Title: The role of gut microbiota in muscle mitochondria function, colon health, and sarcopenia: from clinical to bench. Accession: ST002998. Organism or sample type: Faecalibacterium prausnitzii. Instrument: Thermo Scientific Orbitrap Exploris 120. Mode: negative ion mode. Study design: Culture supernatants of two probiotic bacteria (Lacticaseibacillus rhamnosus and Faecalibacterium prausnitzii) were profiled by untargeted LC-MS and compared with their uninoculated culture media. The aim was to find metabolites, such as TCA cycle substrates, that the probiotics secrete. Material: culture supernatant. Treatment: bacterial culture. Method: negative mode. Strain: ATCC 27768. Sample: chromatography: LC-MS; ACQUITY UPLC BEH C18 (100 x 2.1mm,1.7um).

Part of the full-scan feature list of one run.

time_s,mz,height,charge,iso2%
288,217.1,3.6e5,-,-
288,497.3,2.5e5,-,-
288,317.1,1.9e5,-,-
289,695.4,2.2e6,1,6
289,967.5,5.5e5,1,11
289,161.0,4.7e5,-,-
289,869.6,2.8e5,1,-
289,581.3,2.0e5,1,-
289,918.5,1.7e5,-,-
289,1141.6,1.7e5,1,-
289,717.4,1.7e5,-,-
289,1005.6,1.5e5,-,-
289,1043.7,1.3e5,1,-
290,133.0,7.7e5,-,-
290,530.3,3.7e5,-,-
290,793.4,2.3e5,1,-
290,584.3,1.2e5,-,-
290,469.2,6.0e5,1,-
290,90.0,2.2e5,-,-
291,161.0,4.7e5,-,-
291,815.4,1.9e5,-,-
291,158.1,1.7e5,-,-
291,989.5,1.4e5,1,-
292,445.2,1.1e6,1,-
292,179.1,8.1e5,-,-
292,369.2,6.4e5,-,-
292,195.1,3.9e5,-,-
292,167.0,2.5e5,-,-
292,467.2,2.5e5,-,-
292,283.3,2.4e5,-,-
292,891.4,1.9e5,1,-
292,667.4,1.9e5,1,-
292,557.3,1.5e5,-,-
292,115.0,1.4e5,-,-
292,104.0,1.4e5,-,-
292,178.0,1.3e5,-,-
292,341.2,3.0e5,-,-
292,717.3,2.8e5,1,-
292,117.0,2.8e5,-,-
292,487.2,2.7e5,1,-
